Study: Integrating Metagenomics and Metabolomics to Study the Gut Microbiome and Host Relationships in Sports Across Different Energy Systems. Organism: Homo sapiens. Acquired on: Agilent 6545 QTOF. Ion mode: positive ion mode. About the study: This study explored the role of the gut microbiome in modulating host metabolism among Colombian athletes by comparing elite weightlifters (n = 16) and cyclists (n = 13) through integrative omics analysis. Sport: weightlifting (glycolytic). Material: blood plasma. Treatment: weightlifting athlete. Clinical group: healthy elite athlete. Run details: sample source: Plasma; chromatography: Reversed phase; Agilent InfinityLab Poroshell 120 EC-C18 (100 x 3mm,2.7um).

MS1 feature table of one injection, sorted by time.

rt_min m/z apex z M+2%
9.80 623.343 2.4e3 - -
9.83 89.940 2.6e3 - -
9.83 313.322 1.3e3 - -
9.85 257.116 1.8e3 - -
9.85 1079.135 1.3e3 - -
9.85 1079.434 1.3e3 - -
9.86 232.034 6.3e3 - -
9.86 268.011 6.2e3 - -
9.86 326.034 5.3e3 - -
9.86 329.317 4.3e3 - -
9.86 325.027 2.1e3 - -
9.86 235.133 2.0e3 - -
9.86 102.091 2.0e3 - -
9.88 328.032 3.9e3 - -
9.90 355.071 2.1e3 - -
9.90 258.279 1.5e3 - -
9.90 195.122 1.4e3 - -
9.90 1078.999 1.4e3 - -
9.90 295.225 1.2e3 - -
9.91 260.047 1.9e3 - -
9.93 394.296 3.9e3 - -
9.93 284.128 2.3e3 - -
9.94 133.065 4.8e3 - -
9.94 117.070 4.0e3 - -
9.94 446.255 3.3e3 1 -
9.94 184.074 2.9e3 - -
9.94 91.054 2.1e3 - -
9.94 393.310 1.7e3 - -
9.94 115.054 1.4e3 - -
9.94 1079.382 1.3e3 - -
9.96 846.443 8.3e3 - -
9.96 104.062 6.6e3 - -
9.96 147.066 6.2e3 - -
9.96 129.055 5.9e3 - -
9.96 103.054 5.7e3 - -
9.96 851.399 5.2e3 1 -
9.96 281.155 5.0e3 - -
9.96 295.118 4.9e3 - -
9.96 105.070 4.8e3 - -
9.96 77.039 4.7e3 - -
9.96 460.270 3.5e3 - -
9.96 111.044 3.3e3 - -
9.96 397.201 3.2e3 1 -
9.96 263.128 2.9e3 - -
9.96 120.101 2.0e3 - -
9.96 120.110 1.9e3 - -
9.96 454.211 1.6e3 - -
9.96 214.254 1.6e3 - -
9.96 133.101 1.2e3 - -
9.98 163.112 1.5e3 - -
9.98 207.138 1.2e3 - -
9.99 177.128 8.9e3 1 -
9.99 149.060 4.5e3 - -
9.99 273.111 3.2e3 - -
9.99 159.117 1.4e3 - -
9.99 195.065 1.3e3 - -
10.01 149.132 1.3e3 - -
10.01 121.101 1.3e3 - -
10.01 1023.369 1.3e3 - -
10.04 167.070 4.1e3 - -
10.04 121.028 2.7e3 - -
10.04 136.048 1.3e3 - -
10.04 123.117 1.2e3 - -
10.06 106.086 6.6e3 - -
10.06 310.236 4.0e3 - -
10.06 77.941 2.5e3 - -
10.06 243.139 2.3e3 - -
10.06 201.128 1.9e3 - -
10.06 95.049 1.7e3 - -
10.06 93.070 1.4e3 - -
10.06 227.201 1.3e3 - -
10.06 1087.632 1.2e3 - -
10.08 135.117 1.4e3 - -
10.09 380.257 8.0e3 1 -
10.09 362.246 2.2e3 - -
10.09 67.935 1.3e3 - -
10.11 344.281 4.6e3 - -
10.13 1023.357 1.7e3 - -
10.14 158.191 1.2e3 - -
10.18 518.324 3.6e3 1 -
10.19 396.312 4.9e3 - -
10.19 584.263 4.1e3 - -
10.19 583.256 1.3e3 - -
10.21 104.107 3.5e3 - -
10.21 453.169 2.9e3 - -
10.21 567.227 1.5e3 - -
10.21 111.044 1.2e3 - -
10.23 490.291 5.0e3 1 -
10.23 184.073 4.7e3 - -
10.23 101.060 3.9e3 - -
10.24 360.327 2.2e3 - -
10.24 360.347 1.7e3 - -
10.24 429.300 1.5e3 - -
10.26 106.086 8.4e3 - -
10.26 209.155 1.6e3 - -
10.26 1023.472 1.3e3 - -
10.27 272.295 7.0e3 1 -
10.29 1087.055 1.8e3 - -
10.31 519.129 2.6e3 1 -
10.32 512.335 5.2e3 1 -
10.32 282.279 1.9e3 - -
10.34 355.070 1.3e3 - -
10.36 768.589 1.4e3 - -
10.37 1079.187 1.5e3 - -
10.39 382.274 2.2e3 - -
10.41 1079.311 1.2e3 - -
10.42 486.380 1.7e3 - -
10.44 242.285 1.6e3 - -
10.44 96.938 1.4e3 - -
10.46 564.307 2.3e3 - -
10.46 416.337 2.0e3 - -
10.46 1087.130 1.4e3 - -
10.47 77.039 5.3e3 - -
10.47 298.311 3.7e3 - -
10.47 106.087 1.8e3 - -
10.47 106.943 1.5e3 - -
10.47 105.044 1.5e3 - -
10.47 299.315 1.3e3 - -
10.49 317.359 7.1e3 - -
10.49 119.086 2.8e3 - -
10.49 415.212 2.6e3 - -
10.49 437.194 1.6e3 - -
10.49 346.009 1.4e3 - -
10.49 534.317 1.3e3 - -
10.51 314.306 3.4e3 - -
10.51 255.138 2.7e3 - -
10.51 300.290 2.4e3 - -
10.51 235.206 2.3e3 - -
10.52 509.336 2.8e3 1 -
10.52 540.306 1.9e3 - -
10.52 296.295 1.2e3 - -
10.54 272.295 8.1e3 1 -
10.54 360.348 7.5e3 1 -
10.54 229.086 1.9e3 - -
10.54 151.039 1.5e3 - -
10.54 585.375 1.4e3 - -
10.56 369.352 1.2e3 - -
10.56 337.273 1.2e3 - -
10.57 305.117 6.0e3 1 -
10.57 332.317 2.6e3 - -
10.57 312.159 1.3e3 - -
10.57 327.100 1.2e3 - -
10.59 344.280 1.9e3 - -
10.64 184.073 7.6e3 - -
10.64 104.107 5.8e3 - -
10.64 466.353 3.2e3 - -
10.64 536.293 3.0e3 - -
10.64 632.276 2.9e3 - -
10.64 593.241 2.4e3 1 -
10.64 583.212 2.0e3 1 -
10.64 361.275 2.0e3 - -
10.64 532.282 1.6e3 - -
10.64 476.314 1.4e3 - -
10.64 651.200 1.3e3 - -
10.64 604.281 1.2e3 - -
10.64 661.230 1.2e3 - -
10.65 299.139 7.1e3 1 -
10.65 585.271 5.6e3 1 -
10.65 584.262 4.0e3 - -
10.67 281.052 8.3e3 1 -
10.67 225.044 4.6e3 - -
10.67 297.083 3.5e3 - -
10.67 207.033 2.2e3 - -
10.69 117.935 1.5e3 - -
10.69 347.162 1.2e3 - -
10.72 422.328 2.3e3 - -
10.72 282.280 1.6e3 - -
10.74 107.049 2.9e3 - -
10.77 314.306 8.7e3 1 -
10.77 296.295 5.1e3 - -
10.77 412.322 3.0e3 1 -
10.77 257.226 2.5e3 - -
10.77 286.312 1.3e3 - -
10.80 418.307 3.5e3 - -
10.82 194.118 4.8e3 - -
10.82 96.938 1.3e3 - -
10.85 295.227 5.2e3 1 -
10.85 579.294 4.5e3 - -
10.85 269.117 4.2e3 - -
10.85 442.353 2.2e3 - -
10.85 409.220 1.6e3 - -
10.85 140.068 1.2e3 - -
10.85 386.327 1.2e3 - -
10.87 242.285 2.0e3 - -
10.87 277.216 1.9e3 - -
10.89 526.294 6.1e3 1 -
10.89 385.275 3.6e3 - -
10.89 200.202 3.4e3 - -
10.89 630.296 2.7e3 1 -
10.89 658.291 2.5e3 - -
10.89 622.265 2.2e3 - -
10.89 677.214 1.9e3 - -
10.89 625.247 1.8e3 - -
10.89 641.291 1.6e3 - -
10.89 667.188 1.3e3 - -
10.90 603.293 8.2e3 1 -
10.90 562.309 8.2e3 1 20
10.90 502.330 8.1e3 1 -
10.90 1092.586 7.5e3 1 26
10.90 98.984 7.2e3 - -
10.90 609.230 5.1e3 1 49
10.90 574.260 4.1e3 1 -
10.90 483.248 3.9e3 - -
10.90 687.244 3.7e3 1 -
10.90 865.343 3.0e3 - -
10.90 642.247 3.0e3 - -
10.90 804.553 2.9e3 - -
10.90 588.314 2.8e3 1 -
10.90 829.320 2.6e3 - -
10.90 585.255 2.3e3 - -
10.90 640.287 2.2e3 - -
10.90 166.063 2.2e3 - -
10.90 258.110 1.7e3 - -
10.90 807.337 1.6e3 - -
10.92 240.100 2.1e3 - -
10.92 524.294 2.0e3 - -
10.92 536.283 1.6e3 - -
10.94 590.322 5.5e3 1 -
10.94 606.298 1.7e3 - -
10.94 667.254 1.4e3 - -
10.94 135.117 1.3e3 - -
10.95 582.297 6.7e3 - -
10.95 643.257 4.8e3 1 -
10.95 586.309 4.0e3 - -
10.95 633.228 3.8e3 - -
10.95 1087.670 3.8e3 1 -
10.95 507.249 2.0e3 - -
10.95 654.295 1.7e3 - -
10.95 598.259 1.7e3 - -
10.95 526.329 1.6e3 - -
10.95 701.214 1.6e3 - -
10.95 711.244 1.3e3 - -
10.97 682.291 1.9e3 - -
10.97 568.428 1.5e3 - -
10.97 614.306 1.3e3 - -
11.00 75.945 5.5e3 - -
11.00 87.937 1.2e3 - -
11.02 494.325 5.0e3 - -
11.02 116.973 1.6e3 - -
11.02 281.249 1.3e3 - -
11.03 293.175 3.9e3 - -
11.03 219.175 1.8e3 - -
11.05 141.114 1.4e3 - -
11.07 500.275 6.4e3 1 -
11.07 460.283 3.7e3 - -
11.07 385.275 3.7e3 - -
11.07 548.276 2.2e3 - -
11.07 577.210 1.9e3 - -
11.07 805.557 1.8e3 - -
11.07 795.608 1.4e3 1 -
11.07 57.935 1.3e3 - -
11.08 524.275 4.1e3 - -
11.08 508.341 4.0e3 - -
11.08 780.555 3.4e3 - -
11.08 256.301 2.0e3 - -
11.08 1003.579 1.9e3 - -
11.08 820.524 1.2e3 - -
11.10 609.230 4.8e3 1 -
11.10 658.291 3.7e3 - -
11.10 606.296 3.3e3 - -
11.10 484.283 3.2e3 - -
11.12 562.309 8.8e3 1 -
11.12 531.323 4.7e3 2 -
11.12 637.419 4.4e3 1 -
11.12 1083.640 4.0e3 1 -
11.12 483.248 3.6e3 1 -
11.12 604.292 2.8e3 - -
11.12 801.985 2.1e3 - -
11.12 1094.639 1.9e3 - -
11.12 1045.621 1.9e3 1 -
11.12 807.336 1.3e3 - -
11.13 258.110 7.7e3 - -
11.13 548.300 7.4e3 2 -
11.13 281.296 7.3e3 - -
11.13 539.314 7.2e3 2 -
11.13 806.464 7.1e3 - -
11.13 574.261 6.2e3 1 79
11.13 798.980 4.9e3 2 -
11.13 532.321 4.7e3 2 -
11.13 790.991 3.8e3 2 -
11.13 865.342 3.7e3 1 -
11.13 166.063 3.0e3 - -
11.13 591.263 2.6e3 - -
11.13 1070.639 2.5e3 - -
11.13 578.257 1.9e3 - -
11.13 263.238 1.7e3 - -
11.13 256.003 1.4e3 - -
11.13 589.318 1.2e3 - -
11.15 1090.127 8.8e3 2 -
11.15 818.964 8.0e3 2 -
11.15 560.299 6.7e3 1 -
11.15 558.797 5.7e3 - -
11.15 818.463 4.6e3 - -
11.15 559.800 3.6e3 - -
11.15 802.990 3.0e3 2 -
11.15 615.262 3.0e3 1 51
11.15 1081.636 2.5e3 1 -
11.15 810.976 2.3e3 - -
11.15 622.266 2.0e3 - -
11.15 312.031 1.9e3 - -
11.15 842.961 1.7e3 1 -
11.15 1073.650 1.4e3 - -
11.17 1074.656 7.1e3 2 -
11.17 526.329 6.4e3 1 -
11.17 803.986 6.0e3 2 -
11.17 184.098 5.5e3 - -
11.17 815.985 4.5e3 2 -
11.17 551.313 3.8e3 2 -
11.17 830.461 3.8e3 2 -
11.17 598.260 3.4e3 1 90
11.17 571.297 3.0e3 2 -
11.17 814.990 3.0e3 2 -
11.17 1099.655 2.6e3 - -
11.17 889.343 2.5e3 1 -
11.17 570.797 2.4e3 1 -
11.17 555.322 1.9e3 - -
11.17 602.256 1.8e3 - -
11.17 1086.152 1.3e3 - -
11.17 569.786 1.3e3 - -
11.17 822.978 1.2e3 - -
11.18 643.257 8.0e3 1 -
11.18 586.309 6.3e3 1 39
11.18 507.249 2.8e3 - -
11.18 628.293 2.4e3 - -
11.18 584.298 2.2e3 - -
11.18 661.419 1.9e3 - -
11.18 612.315 1.7e3 - -
11.18 603.261 1.6e3 - -
11.18 639.263 1.5e3 - -
11.18 667.254 1.4e3 - -
11.20 804.552 4.3e3 - -
11.20 633.227 3.7e3 1 -
11.20 682.291 2.8e3 - -
11.20 630.297 2.4e3 - -
11.20 677.216 2.0e3 - -
11.20 642.247 2.0e3 - -
11.20 711.243 1.8e3 - -
11.20 222.114 1.6e3 - -
11.22 658.292 3.1e3 1 -
11.22 667.187 1.4e3 - -
11.23 496.340 3.8e3 1 -
11.23 90.948 2.7e3 - -
11.23 71.940 2.7e3 - -
11.25 105.070 1.9e3 - -
11.27 242.285 5.6e3 - -
11.27 133.101 3.9e3 - -
11.27 281.051 2.0e3 - -
11.28 315.195 6.6e3 - -
11.28 75.946 5.3e3 - -
11.28 468.345 2.5e3 - -
11.28 189.091 2.3e3 - -
11.28 337.178 1.6e3 - -
11.28 149.060 1.5e3 - -
11.28 80.940 1.5e3 - -
11.30 332.332 4.8e3 - -
11.30 149.023 3.0e3 - -
11.30 121.102 1.2e3 - -
11.31 313.274 8.7e3 1 -
11.31 454.293 8.4e3 1 -
11.31 73.945 3.5e3 - -
11.31 562.303 2.1e3 - -
11.33 118.942 1.3e3 - -
11.33 95.086 1.3e3 - -
11.36 521.385 2.5e3 - -
11.36 296.295 2.0e3 - -
11.36 566.325 1.9e3 - -
11.36 635.295 1.2e3 - -
11.38 523.299 8.0e3 1 -
11.38 1074.597 5.9e3 - -
11.38 459.250 5.8e3 1 -
11.38 771.467 5.3e3 - -
11.38 258.111 4.6e3 - -
11.38 754.992 4.4e3 - -
11.38 240.100 4.2e3 - -
11.38 841.342 4.1e3 1 -
11.38 1035.638 3.9e3 - -
11.38 166.063 3.5e3 - -
11.38 830.554 3.4e3 - -
11.38 515.315 3.4e3 2 -
11.38 1039.670 3.3e3 - -
11.38 566.305 3.1e3 1 -
11.38 580.293 3.0e3 1 -
11.38 613.421 2.8e3 - -
11.38 399.360 2.7e3 - -
11.38 507.325 2.5e3 - -
11.38 277.217 2.1e3 - -
11.38 1090.594 2.0e3 1 -
11.38 578.257 2.0e3 - -
11.38 600.264 1.8e3 - -
11.38 185.104 1.7e3 - -
11.38 295.194 1.6e3 - -
11.38 475.222 1.4e3 - -
11.38 830.498 1.3e3 1 -
11.38 272.223 1.3e3 - -
11.38 756.590 1.2e3 - -
11.40 596.264 8.8e3 1 47
11.40 538.309 8.4e3 1 26
11.40 522.798 5.5e3 - -
11.40 618.248 3.7e3 1 22
11.40 579.263 3.7e3 - -
